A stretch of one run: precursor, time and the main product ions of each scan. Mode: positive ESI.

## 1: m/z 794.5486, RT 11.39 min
{269.120, 11%}
{289.143, 11%}
{346.201, 20%}
{454.237, 11%}
{486.308, 14%}
{495.269, 55%}
{496.262, 28%}
{551.331, 73%}
{552.347, 31%}
{558.288, 11%}
{575.508, 12%}
{580.359, 15%}
{607.392, 100%}
{607.467, 17%}
{608.402, 53%}
{663.454, 32%}
{664.342, 14%}
{664.460, 17%}
{697.329, 11%}
{705.498, 31%}
{706.483, 10%}
{762.446, 10%}

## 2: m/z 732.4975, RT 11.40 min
{177.170, 6%}
{271.117, 5%}
{352.240, 5%}
{387.336, 4%}
{389.254, 6%}
{495.264, 11%}
{496.271, 6%}
{551.330, 5%}
{552.335, 5%}
{593.366, 8%}
{607.385, 17%}
{608.398, 10%}
{639.435, 5%}
{665.452, 6%}
{670.338, 4%}
{687.429, 6%}
{711.502, 4%}
{720.396, 6%}
{728.486, 70%}
{729.493, 100%}
{729.605, 6%}
{730.497, 34%}

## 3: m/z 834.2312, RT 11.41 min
{173.078, 9%}
{174.080, 10%}
{222.081, 11%}
{224.061, 10%}
{225.049, 14%}
{239.099, 19%}
{281.051, 11%}
{285.012, 19%}
{299.065, 49%}
{301.060, 12%}
{341.019, 17%}
{355.068, 100%}
{356.073, 38%}
{357.071, 11%}
{359.028, 23%}
{360.027, 30%}
{373.083, 21%}
{377.082, 9%}
{418.045, 9%}
{429.091, 15%}
{579.356, 10%}
{705.488, 17%}

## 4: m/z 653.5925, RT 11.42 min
{216.053, 5%}
{293.235, 7%}
{383.134, 5%}
{580.364, 7%}
{593.007, 3%}
{594.512, 3%}
{651.350, 4%}
{653.590, 100%}

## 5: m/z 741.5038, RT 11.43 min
{197.079, 5%}
{259.245, 8%}
{268.112, 4%}
{278.195, 5%}
{328.072, 7%}
{344.986, 7%}
{573.530, 3%}
{582.366, 5%}
{590.588, 6%}
{605.960, 4%}
{615.389, 4%}
{619.404, 10%}
{671.079, 7%}
{685.438, 24%}
{686.414, 9%}
{721.380, 3%}
{738.475, 5%}
{738.641, 4%}
{739.423, 4%}
{739.476, 5%}
{739.659, 5%}
{741.511, 100%}

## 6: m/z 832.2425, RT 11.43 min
{186.015, 7%}
{225.043, 17%}
{226.045, 8%}
{239.096, 33%}
{240.098, 12%}
{241.093, 7%}
{281.055, 10%}
{299.060, 33%}
{300.066, 13%}
{301.064, 7%}
{355.071, 100%}
{356.068, 34%}
{357.069, 13%}
{359.032, 19%}
{359.076, 8%}
{415.038, 24%}
{416.031, 9%}
{418.990, 8%}
{429.088, 20%}
{705.511, 8%}
{829.626, 6%}
{830.624, 22%}

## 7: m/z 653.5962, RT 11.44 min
{271.100, 8%}
{298.999, 8%}
{311.293, 5%}
{451.316, 7%}
{484.362, 9%}
{582.436, 13%}
{616.615, 5%}
{634.567, 9%}
{650.629, 9%}
{651.375, 11%}
{651.438, 12%}
{651.529, 16%}
{651.614, 5%}
{653.590, 100%}

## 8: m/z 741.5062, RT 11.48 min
{195.002, 4%}
{217.120, 3%}
{251.095, 3%}
{271.232, 3%}
{278.253, 3%}
{289.180, 2%}
{309.134, 2%}
{327.086, 3%}
{329.089, 2%}
{395.220, 3%}
{420.425, 3%}
{423.287, 3%}
{535.465, 3%}
{552.331, 3%}
{575.425, 2%}
{685.425, 4%}
{720.521, 3%}
{727.496, 3%}
{738.249, 4%}
{739.424, 3%}
{739.788, 3%}
{741.508, 100%}

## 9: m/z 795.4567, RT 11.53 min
{283.263, 14%}
{367.110, 13%}
{367.210, 10%}
{401.278, 16%}
{482.250, 20%}
{575.338, 17%}
{579.378, 11%}
{582.057, 11%}
{618.497, 15%}
{659.475, 14%}
{663.328, 10%}
{702.477, 20%}
{705.504, 21%}
{706.488, 12%}
{727.475, 33%}
{755.409, 14%}
{755.769, 9%}
{791.470, 12%}
{791.822, 14%}
{792.649, 11%}
{793.494, 15%}
{795.452, 100%}

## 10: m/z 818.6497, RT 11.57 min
{223.095, 63%}
{259.250, 46%}
{306.139, 55%}
{309.281, 41%}
{313.201, 49%}
{314.096, 66%}
{323.193, 75%}
{358.266, 65%}
{369.163, 43%}
{380.202, 41%}
{551.402, 48%}
{563.383, 41%}
{579.357, 100%}
{623.037, 46%}
{655.089, 51%}
{661.445, 71%}
{663.530, 59%}
{705.490, 41%}
{709.519, 41%}
{712.086, 41%}
{815.059, 43%}
{816.725, 41%}

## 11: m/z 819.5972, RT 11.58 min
{268.095, 19%}
{308.162, 22%}
{316.114, 23%}
{392.275, 17%}
{523.351, 13%}
{551.024, 20%}
{611.526, 12%}
{647.462, 15%}
{662.542, 19%}
{677.334, 25%}
{706.520, 25%}
{707.485, 15%}
{758.707, 14%}
{764.559, 17%}
{775.435, 13%}
{784.477, 14%}
{797.564, 26%}
{804.427, 13%}
{812.719, 11%}
{817.441, 17%}
{817.583, 42%}
{819.593, 100%}

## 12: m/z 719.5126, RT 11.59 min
{248.166, 2%}
{251.047, 4%}
{265.154, 2%}
{327.073, 4%}
{327.196, 3%}
{395.188, 2%}
{403.432, 3%}
{404.237, 2%}
{405.259, 2%}
{453.222, 15%}
{454.226, 6%}
{467.241, 2%}
{547.012, 2%}
{579.362, 75%}
{580.361, 13%}
{593.371, 5%}
{597.648, 2%}
{705.501, 100%}
{705.654, 3%}
{706.506, 21%}
{717.842, 3%}
{719.521, 8%}

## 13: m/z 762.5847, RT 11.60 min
{197.077, 10%}
{225.128, 16%}
{308.142, 10%}
{327.085, 12%}
{453.226, 16%}
{453.283, 11%}
{495.363, 11%}
{579.363, 70%}
{580.361, 23%}
{593.382, 12%}
{604.458, 12%}
{606.476, 13%}
{650.478, 20%}
{651.456, 15%}
{679.472, 11%}
{699.557, 12%}
{705.495, 100%}
{706.494, 18%}
{706.528, 31%}
{759.573, 9%}
{759.720, 11%}
{762.584, 70%}

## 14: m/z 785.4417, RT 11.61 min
{196.138, 15%}
{363.050, 8%}
{367.202, 10%}
{467.472, 12%}
{479.227, 6%}
{493.418, 6%}
{511.319, 11%}
{525.845, 15%}
{565.355, 6%}
{579.368, 9%}
{614.311, 6%}
{664.479, 10%}
{705.527, 20%}
{709.495, 14%}
{727.482, 100%}
{728.480, 37%}
{728.525, 20%}
{737.520, 14%}
{741.520, 7%}
{779.431, 9%}
{781.660, 8%}
{782.431, 9%}

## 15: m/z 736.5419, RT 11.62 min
{192.147, 21%}
{219.179, 14%}
{300.189, 10%}
{391.291, 20%}
{403.045, 11%}
{453.219, 21%}
{469.240, 11%}
{475.318, 10%}
{505.386, 13%}
{577.341, 9%}
{579.352, 22%}
{580.362, 9%}
{593.372, 56%}
{594.384, 33%}
{717.495, 24%}
{719.516, 100%}
{720.542, 56%}
{721.518, 19%}
{733.496, 11%}
{733.549, 11%}
{733.596, 9%}
{734.445, 12%}

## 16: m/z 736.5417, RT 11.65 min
{231.177, 10%}
{242.060, 16%}
{257.236, 11%}
{293.034, 9%}
{330.276, 9%}
{400.199, 10%}
{433.315, 10%}
{455.242, 9%}
{495.055, 8%}
{568.356, 8%}
{579.349, 19%}
{580.358, 21%}
{593.372, 43%}
{594.380, 22%}
{595.398, 18%}
{607.408, 9%}
{678.467, 12%}
{706.548, 8%}
{719.513, 100%}
{720.511, 29%}
{721.527, 15%}
{733.436, 8%}

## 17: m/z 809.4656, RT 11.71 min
{175.128, 10%}
{271.207, 9%}
{366.273, 8%}
{383.093, 13%}
{418.262, 11%}
{453.214, 9%}
{493.290, 10%}
{512.320, 12%}
{578.541, 10%}
{605.514, 7%}
{650.924, 6%}
{658.473, 10%}
{679.407, 13%}
{695.363, 10%}
{702.471, 15%}
{709.664, 9%}
{726.700, 9%}
{727.396, 12%}
{741.492, 7%}
{790.511, 14%}
{805.616, 9%}
{809.457, 100%}

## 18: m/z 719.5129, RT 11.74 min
{191.178, 5%}
{327.074, 13%}
{336.268, 6%}
{365.178, 5%}
{412.254, 5%}
{453.223, 48%}
{454.222, 7%}
{479.287, 6%}
{571.421, 5%}
{579.357, 100%}
{580.353, 21%}
{593.369, 58%}
{593.779, 5%}
{594.374, 8%}
{595.377, 5%}
{596.410, 5%}
{609.207, 6%}
{703.089, 6%}
{705.504, 85%}
{706.508, 22%}
{717.441, 8%}
{719.513, 39%}

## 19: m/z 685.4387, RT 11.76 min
{221.085, 19%}
{225.044, 42%}
{226.044, 13%}
{239.102, 14%}
{281.047, 21%}
{285.006, 31%}
{299.068, 19%}
{300.060, 15%}
{341.013, 26%}
{342.018, 16%}
{355.071, 49%}
{356.077, 15%}
{357.059, 10%}
{359.029, 100%}
{360.028, 20%}
{361.028, 18%}
{419.998, 10%}
{429.095, 11%}
{430.084, 12%}
{431.085, 15%}
{683.541, 9%}
{685.436, 44%}

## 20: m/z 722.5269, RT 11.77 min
{187.148, 8%}
{377.214, 7%}
{453.225, 40%}
{454.225, 8%}
{470.234, 6%}
{536.265, 6%}
{579.362, 100%}
{580.357, 38%}
{581.358, 11%}
{593.378, 19%}
{594.368, 10%}
{594.413, 7%}
{685.448, 17%}
{692.587, 8%}
{705.502, 96%}
{706.499, 34%}
{707.512, 16%}
{718.985, 6%}
{719.513, 45%}
{719.566, 7%}
{720.515, 17%}
{720.695, 7%}

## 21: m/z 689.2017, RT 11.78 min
{221.084, 11%}
{225.045, 15%}
{227.041, 15%}
{239.095, 41%}
{240.096, 23%}
{299.062, 13%}
{300.059, 12%}
{301.060, 12%}
{343.019, 22%}
{355.068, 53%}
{356.070, 53%}
{357.065, 36%}
{358.067, 14%}
{359.028, 48%}
{360.029, 40%}
{361.027, 72%}
{362.027, 19%}
{429.088, 41%}
{430.089, 45%}
{431.083, 100%}
{432.085, 46%}
{433.084, 17%}

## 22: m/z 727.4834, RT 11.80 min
{219.174, 3%}
{219.206, 3%}
{235.110, 4%}
{239.229, 3%}
{249.114, 3%}
{255.227, 8%}
{285.005, 3%}
{326.290, 4%}
{327.069, 3%}
{351.201, 4%}
{453.355, 5%}
{468.241, 3%}
{599.609, 4%}
{639.974, 3%}
{669.598, 5%}
{685.401, 5%}
{686.446, 3%}
{688.542, 4%}
{706.516, 4%}
{708.501, 4%}
{719.501, 5%}
{727.482, 100%}

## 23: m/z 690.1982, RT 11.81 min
{221.085, 21%}
{225.042, 80%}
{239.096, 29%}
{240.097, 23%}
{241.098, 28%}
{285.013, 21%}
{299.060, 28%}
{300.063, 23%}
{342.023, 30%}
{343.016, 41%}
{344.021, 32%}
{356.081, 42%}
{357.070, 67%}
{358.066, 48%}
{359.029, 51%}
{360.030, 72%}
{361.024, 100%}
{362.027, 43%}
{363.020, 27%}
{430.086, 20%}
{431.086, 41%}
{432.081, 44%}

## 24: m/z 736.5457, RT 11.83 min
{177.125, 8%}
{327.067, 6%}
{369.360, 8%}
{453.220, 21%}
{467.243, 7%}
{497.216, 7%}
{579.363, 15%}
{580.369, 16%}
{590.455, 5%}
{591.383, 8%}
{593.372, 41%}
{594.384, 23%}
{608.944, 5%}
{667.011, 6%}
{719.518, 100%}
{719.999, 6%}
{720.515, 86%}
{720.633, 9%}
{721.524, 26%}
{722.539, 8%}
{733.549, 5%}
{734.542, 6%}

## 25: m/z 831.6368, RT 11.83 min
{220.127, 9%}
{249.070, 8%}
{267.089, 13%}
{275.116, 8%}
{281.044, 6%}
{285.099, 8%}
{307.269, 7%}
{308.267, 6%}
{309.275, 6%}
{344.206, 8%}
{355.083, 6%}
{364.169, 8%}
{391.289, 6%}
{411.126, 6%}
{590.318, 5%}
{668.511, 6%}
{702.524, 8%}
{719.470, 5%}
{719.520, 11%}
{770.397, 6%}
{827.578, 6%}
{831.625, 100%}

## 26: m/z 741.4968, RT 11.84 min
{253.105, 1%}
{258.817, 1%}
{305.169, 1%}
{308.188, 1%}
{321.166, 1%}
{327.066, 1%}
{353.192, 1%}
{374.223, 1%}
{397.258, 1%}
{456.227, 3%}
{572.382, 1%}
{577.454, 1%}
{580.351, 1%}
{594.389, 2%}
{595.388, 2%}
{671.605, 1%}
{681.590, 1%}
{685.425, 1%}
{720.511, 4%}
{721.518, 3%}
{722.559, 2%}
{741.497, 100%}

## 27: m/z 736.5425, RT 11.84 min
{207.102, 5%}
{327.078, 6%}
{331.158, 4%}
{391.213, 4%}
{453.219, 9%}
{467.237, 17%}
{506.529, 5%}
{529.342, 6%}
{579.361, 15%}
{580.367, 8%}
{581.357, 7%}
{593.374, 47%}
{594.373, 15%}
{619.641, 5%}
{622.374, 4%}
{675.511, 4%}
{719.516, 100%}
{719.738, 5%}
{720.516, 66%}
{720.579, 5%}
{721.512, 14%}
{734.548, 6%}

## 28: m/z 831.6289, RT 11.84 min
{193.090, 4%}
{195.114, 5%}
{257.097, 5%}
{267.124, 4%}
{268.091, 6%}
{285.095, 5%}
{305.141, 6%}
{308.273, 6%}
{310.280, 8%}
{311.304, 8%}
{341.254, 8%}
{376.171, 6%}
{459.225, 9%}
{460.970, 7%}
{527.405, 6%}
{604.541, 5%}
{613.598, 5%}
{719.484, 6%}
{752.983, 5%}
{771.497, 5%}
{828.129, 4%}
{831.629, 100%}

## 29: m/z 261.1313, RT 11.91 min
{184.099, 11%}
{202.101, 10%}
{202.136, 8%}
{230.890, 5%}
{243.178, 9%}
{261.129, 100%}

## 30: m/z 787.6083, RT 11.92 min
{295.141, 10%}
{307.265, 6%}
{309.278, 7%}
{313.199, 10%}
{322.288, 6%}
{325.173, 6%}
{417.309, 8%}
{429.098, 6%}
{511.330, 6%}
{547.385, 7%}
{558.304, 9%}
{672.641, 6%}
{683.419, 6%}
{706.504, 7%}
{719.532, 5%}
{769.317, 6%}
{783.678, 6%}
{784.558, 6%}
{784.658, 7%}
{785.515, 9%}
{785.596, 7%}
{787.603, 100%}

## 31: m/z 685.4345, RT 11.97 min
{201.022, 14%}
{207.033, 12%}
{209.018, 12%}
{225.042, 10%}
{240.089, 13%}
{303.016, 14%}
{324.986, 12%}
{325.990, 14%}
{343.017, 11%}
{355.073, 10%}
{359.033, 17%}
{360.038, 39%}
{369.308, 13%}
{385.239, 30%}
{431.108, 10%}
{444.287, 11%}
{497.271, 10%}
{505.345, 20%}
{681.581, 12%}
{682.551, 28%}
{682.698, 11%}
{685.440, 100%}

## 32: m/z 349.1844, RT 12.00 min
{241.143, 5%}
{251.155, 5%}
{254.154, 11%}
{293.167, 6%}
{322.308, 7%}
{331.180, 7%}
{347.247, 6%}
{347.372, 4%}
{349.182, 100%}

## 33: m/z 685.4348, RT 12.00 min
{200.125, 12%}
{259.147, 11%}
{337.124, 11%}
{350.279, 16%}
{355.087, 22%}
{359.023, 26%}
{368.279, 11%}
{385.238, 12%}
{395.353, 11%}
{400.981, 13%}
{404.238, 9%}
{430.084, 17%}
{552.332, 10%}
{565.482, 15%}
{575.466, 11%}
{577.410, 12%}
{582.481, 9%}
{586.462, 9%}
{624.435, 10%}
{682.633, 10%}
{683.625, 12%}
{685.433, 100%}

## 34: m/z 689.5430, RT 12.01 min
{181.064, 21%}
{261.218, 22%}
{345.021, 15%}
{359.310, 18%}
{377.311, 21%}
{386.355, 21%}
{409.308, 16%}
{410.313, 25%}
{488.437, 19%}
{524.463, 22%}
{549.315, 19%}
{559.522, 20%}
{577.430, 17%}
{577.492, 25%}
{630.997, 18%}
{653.308, 24%}
{669.534, 15%}
{686.438, 68%}
{686.551, 36%}
{687.428, 42%}
{687.552, 67%}
{689.549, 100%}

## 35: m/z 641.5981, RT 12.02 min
{175.015, 14%}
{175.143, 12%}
{217.105, 13%}
{279.927, 10%}
{293.132, 12%}
{323.264, 24%}
{324.257, 22%}
{327.228, 12%}
{341.236, 15%}
{352.286, 21%}
{369.301, 14%}
{381.384, 26%}
{409.259, 13%}
{416.027, 9%}
{431.329, 11%}
{441.437, 10%}
{513.412, 11%}
{543.363, 11%}
{597.345, 9%}
{625.186, 12%}
{638.677, 10%}
{641.595, 100%}

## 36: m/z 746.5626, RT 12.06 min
{195.005, 4%}
{242.162, 4%}
{313.015, 5%}
{390.954, 6%}
{449.208, 4%}
{521.326, 4%}
{607.407, 4%}
{629.529, 6%}
{633.435, 34%}
{634.448, 12%}
{686.436, 4%}
{709.385, 5%}
{712.542, 7%}
{730.733, 4%}
{742.498, 19%}
{743.501, 39%}
{743.580, 17%}
{743.999, 5%}
{744.518, 15%}
{744.585, 17%}
{744.678, 5%}
{746.561, 100%}

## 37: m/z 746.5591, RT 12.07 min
{195.007, 5%}
{239.057, 6%}
{294.898, 4%}
{329.091, 4%}
{372.245, 4%}
{375.361, 4%}
{391.735, 4%}
{521.309, 11%}
{522.317, 4%}
{583.410, 5%}
{600.331, 4%}
{607.420, 4%}
{633.435, 25%}
{634.440, 14%}
{635.447, 8%}
{712.532, 4%}
{742.504, 34%}
{743.502, 33%}
{743.575, 10%}
{744.512, 9%}
{744.585, 10%}
{746.558, 100%}

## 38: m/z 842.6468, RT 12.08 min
{212.976, 3%}
{306.268, 4%}
{320.138, 3%}
{410.221, 3%}
{477.308, 3%}
{485.329, 2%}
{515.370, 3%}
{592.984, 3%}
{593.365, 5%}
{621.984, 3%}
{715.549, 4%}
{719.521, 6%}
{730.517, 7%}
{731.536, 3%}
{733.086, 3%}
{778.495, 3%}
{784.201, 3%}
{788.532, 3%}
{807.313, 3%}
{814.571, 3%}
{840.622, 12%}
{842.647, 100%}

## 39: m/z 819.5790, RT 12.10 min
{206.890, 21%}
{255.177, 25%}
{301.157, 17%}
{371.158, 16%}
{387.113, 17%}
{414.787, 20%}
{418.863, 22%}
{419.259, 18%}
{464.915, 18%}
{472.919, 19%}
{482.275, 21%}
{548.383, 18%}
{556.384, 17%}
{594.409, 48%}
{596.966, 17%}
{675.506, 19%}
{706.531, 100%}
{707.530, 34%}
{757.270, 17%}
{759.647, 18%}
{801.486, 27%}
{803.478, 30%}

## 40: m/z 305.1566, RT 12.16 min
{177.134, 15%}
{219.196, 10%}
{227.152, 9%}
{233.115, 9%}
{234.169, 9%}
{250.141, 10%}
{254.980, 4%}
{261.130, 7%}
{264.239, 8%}
{287.240, 4%}
{305.154, 100%}

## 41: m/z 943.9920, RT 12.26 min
{235.920, 14%}
{256.891, 9%}
{275.990, 10%}
{297.122, 9%}
{302.929, 9%}
{307.247, 9%}
{496.216, 8%}
{526.229, 9%}
{579.345, 8%}
{585.186, 10%}
{662.613, 9%}
{670.375, 11%}
{677.798, 13%}
{680.645, 9%}
{773.329, 9%}
{779.465, 9%}
{787.348, 8%}
{812.759, 17%}
{875.888, 9%}
{892.072, 8%}
{915.178, 14%}
{943.988, 100%}

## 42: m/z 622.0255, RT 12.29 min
{202.033, 18%}
{206.929, 13%}
{214.919, 14%}
{250.941, 16%}
{268.953, 13%}
{372.766, 16%}
{377.257, 12%}
{385.820, 12%}
{420.765, 12%}
{428.704, 18%}
{436.155, 21%}
{446.799, 16%}
{456.009, 13%}
{457.221, 13%}
{471.204, 17%}
{478.997, 12%}
{489.745, 16%}
{522.778, 12%}
{558.013, 12%}
{561.138, 12%}
{598.694, 12%}
{622.032, 100%}

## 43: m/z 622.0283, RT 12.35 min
{269.945, 9%}
{313.211, 14%}
{317.103, 8%}
{320.846, 9%}
{322.878, 8%}
{375.232, 9%}
{376.222, 13%}
{395.899, 12%}
{399.727, 16%}
{407.830, 9%}
{417.234, 11%}
{428.819, 10%}
{462.713, 9%}
{475.980, 11%}
{477.993, 14%}
{492.189, 9%}
{499.272, 9%}
{509.157, 8%}
{540.015, 8%}
{540.661, 12%}
{547.666, 7%}
{622.031, 100%}

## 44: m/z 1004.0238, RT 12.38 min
{173.857, 10%}
{236.862, 8%}
{236.909, 10%}
{248.913, 11%}
{387.129, 10%}
{412.044, 14%}
{436.196, 9%}
{447.149, 11%}
{448.830, 13%}
{474.982, 10%}
{555.786, 8%}
{641.390, 10%}
{720.599, 6%}
{738.734, 7%}
{765.495, 14%}
{854.995, 10%}
{862.547, 11%}
{891.789, 17%}
{943.891, 8%}
{943.991, 100%}
{944.988, 35%}
{963.517, 15%}

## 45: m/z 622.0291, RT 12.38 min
{214.955, 16%}
{231.895, 10%}
{232.928, 14%}
{289.816, 19%}
{292.924, 15%}
{314.986, 14%}
{340.739, 10%}
{348.297, 13%}
{353.953, 11%}
{362.877, 9%}
{374.831, 11%}
{406.787, 13%}
{420.262, 12%}
{423.777, 11%}
{429.751, 12%}
{458.755, 11%}
{495.742, 12%}
{507.189, 12%}
{516.121, 10%}
{527.191, 10%}
{540.001, 38%}
{622.026, 100%}

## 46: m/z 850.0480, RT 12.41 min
{243.906, 10%}
{280.948, 14%}
{319.069, 9%}
{324.900, 21%}
{355.093, 22%}
{357.149, 15%}
{534.029, 9%}
{561.122, 15%}
{591.755, 25%}
{620.317, 10%}
{626.191, 10%}
{643.981, 15%}
{683.539, 9%}
{690.077, 11%}
{701.533, 10%}
{722.482, 12%}
{744.961, 11%}
{807.861, 9%}
{808.002, 100%}
{808.085, 14%}
{808.996, 22%}
{809.995, 9%}

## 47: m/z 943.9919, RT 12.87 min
{448.872, 5%}
{538.967, 9%}
{544.855, 5%}
{556.851, 10%}
{567.888, 6%}
{578.785, 6%}
{611.852, 4%}
{630.943, 6%}
{644.795, 5%}
{672.908, 6%}
{688.036, 5%}
{691.969, 8%}
{698.976, 5%}
{705.727, 7%}
{726.295, 6%}
{734.863, 5%}
{753.831, 7%}
{806.965, 9%}
{822.019, 5%}
{878.813, 7%}
{906.205, 6%}
{943.989, 100%}

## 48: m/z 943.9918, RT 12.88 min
{210.096, 8%}
{252.048, 8%}
{253.009, 8%}
{344.889, 8%}
{368.851, 6%}
{370.813, 7%}
{421.352, 11%}
{516.890, 7%}
{607.108, 5%}
{611.781, 10%}
{638.948, 7%}
{661.450, 8%}
{685.749, 5%}
{700.768, 5%}
{734.807, 5%}
{743.844, 4%}
{762.469, 9%}
{762.803, 5%}
{803.599, 14%}
{807.991, 7%}
{815.682, 6%}
{943.983, 100%}

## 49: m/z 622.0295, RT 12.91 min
{239.102, 8%}
{300.994, 8%}
{320.218, 11%}
{364.841, 7%}
{365.964, 7%}
{403.918, 11%}
{428.808, 6%}
{431.145, 7%}
{446.945, 7%}
{448.960, 11%}
{455.983, 9%}
{457.922, 9%}
{458.003, 8%}
{461.165, 11%}
{479.174, 7%}
{537.876, 18%}
{540.026, 12%}
{549.857, 7%}
{558.020, 12%}
{575.791, 9%}
{581.208, 8%}
{622.029, 100%}

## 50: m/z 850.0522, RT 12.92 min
{307.207, 7%}
{513.768, 7%}
{534.661, 7%}
{548.733, 10%}
{559.857, 7%}
{570.772, 8%}
{579.736, 8%}
{584.767, 6%}
{616.023, 10%}
{624.629, 6%}
{646.664, 6%}
{649.689, 6%}
{673.796, 10%}
{675.973, 12%}
{695.980, 6%}
{698.714, 6%}
{808.000, 100%}
{808.084, 7%}
{808.424, 6%}
{809.004, 15%}
{809.071, 9%}
{810.018, 10%}

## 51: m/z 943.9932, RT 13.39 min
{340.759, 7%}
{427.988, 5%}
{557.900, 8%}
{572.585, 3%}
{612.614, 3%}
{624.769, 3%}
{625.876, 4%}
{662.276, 5%}
{672.681, 7%}
{682.824, 6%}
{683.302, 8%}
{720.710, 3%}
{728.669, 6%}
{740.969, 5%}
{744.762, 4%}
{783.605, 5%}
{811.282, 8%}
{831.767, 7%}
{902.002, 4%}
{922.964, 6%}
{943.991, 100%}

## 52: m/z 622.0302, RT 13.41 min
{258.979, 12%}
{290.919, 6%}
{322.912, 4%}
{329.000, 5%}
{362.431, 7%}
{363.934, 5%}
{366.957, 6%}
{396.812, 5%}
{413.985, 10%}
{420.809, 5%}
{429.016, 6%}
{430.270, 12%}
{437.828, 9%}
{443.824, 4%}
{466.819, 6%}
{475.979, 4%}
{485.207, 5%}
{492.027, 5%}
{523.001, 4%}
{539.997, 13%}
{558.028, 4%}
{622.032, 100%}

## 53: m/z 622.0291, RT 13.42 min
{226.973, 8%}
{228.886, 7%}
{289.938, 7%}
{350.829, 6%}
{364.008, 7%}
{393.968, 8%}
{407.686, 7%}
{411.987, 7%}
{412.843, 8%}
{415.801, 10%}
{422.881, 16%}
{422.943, 8%}
{429.116, 11%}
{430.806, 8%}
{459.179, 12%}
{464.915, 6%}
{478.973, 9%}
{496.002, 7%}
{517.225, 11%}
{540.000, 30%}
{565.490, 6%}
{622.029, 100%}

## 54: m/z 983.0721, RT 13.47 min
{234.138, 17%}
{364.993, 11%}
{413.268, 10%}
{423.909, 12%}
{478.923, 13%}
{509.953, 11%}
{534.870, 8%}
{579.862, 14%}
{601.683, 11%}
{602.797, 9%}
{640.358, 11%}
{689.783, 13%}
{743.799, 13%}
{744.710, 10%}
{775.237, 9%}
{776.583, 9%}
{790.696, 9%}
{800.650, 15%}
{807.976, 9%}
{839.931, 10%}
{922.009, 100%}
{923.018, 29%}

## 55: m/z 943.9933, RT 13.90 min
{203.054, 11%}
{345.920, 9%}
{553.923, 8%}
{564.957, 7%}
{605.969, 7%}
{645.523, 10%}
{661.759, 9%}
{664.891, 10%}
{676.765, 4%}
{678.725, 4%}
{693.066, 5%}
{703.934, 7%}
{706.670, 5%}
{718.641, 4%}
{736.706, 7%}
{769.001, 6%}
{778.664, 6%}
{783.432, 8%}
{905.162, 6%}
{929.647, 4%}
{943.993, 100%}

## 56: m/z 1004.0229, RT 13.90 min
{287.910, 15%}
{319.971, 16%}
{347.050, 16%}
{557.757, 16%}
{581.641, 9%}
{615.663, 10%}
{637.959, 20%}
{652.858, 13%}
{682.716, 10%}
{688.567, 14%}
{704.669, 18%}
{711.688, 9%}
{733.709, 8%}
{754.749, 10%}
{766.624, 11%}
{801.120, 10%}
{802.065, 11%}
{806.551, 10%}
{826.690, 13%}
{922.020, 9%}
{928.893, 11%}
{943.992, 100%}

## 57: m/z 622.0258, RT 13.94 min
{232.933, 8%}
{274.982, 8%}
{318.008, 15%}
{318.769, 11%}
{337.099, 7%}
{340.860, 6%}
{356.074, 6%}
{364.856, 5%}
{374.769, 6%}
{415.969, 11%}
{432.735, 10%}
{439.075, 9%}
{444.938, 9%}
{455.984, 9%}
{504.923, 6%}
{510.556, 9%}
{539.990, 9%}
{547.930, 9%}
{558.011, 6%}
{559.217, 7%}
{622.024, 100%}

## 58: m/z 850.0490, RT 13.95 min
{501.927, 7%}
{508.783, 6%}
{510.699, 6%}
{516.837, 7%}
{529.801, 6%}
{532.890, 6%}
{568.733, 8%}
{581.207, 14%}
{598.847, 10%}
{612.823, 6%}
{613.811, 14%}
{615.898, 6%}
{669.853, 9%}
{676.005, 6%}
{686.635, 5%}
{704.617, 6%}
{758.910, 6%}
{791.312, 8%}
{807.997, 100%}
{808.979, 9%}
{809.019, 12%}
{815.868, 7%}

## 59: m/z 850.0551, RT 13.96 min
{227.055, 20%}
{431.965, 7%}
{460.989, 18%}
{486.859, 5%}
{497.846, 12%}
{514.671, 10%}
{586.762, 12%}
{595.793, 13%}
{628.880, 8%}
{664.679, 8%}
{675.971, 7%}
{696.708, 9%}
{760.710, 9%}
{798.798, 9%}
{806.621, 12%}
{808.001, 100%}
{809.012, 15%}
{810.078, 7%}
{826.447, 8%}
{850.051, 9%}

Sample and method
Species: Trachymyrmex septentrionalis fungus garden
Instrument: maXis
Method: C18 reversed phase, ESI, maXis Q-TOF
Material: fungus garden
Extract: dichloromethane/methanol
Title: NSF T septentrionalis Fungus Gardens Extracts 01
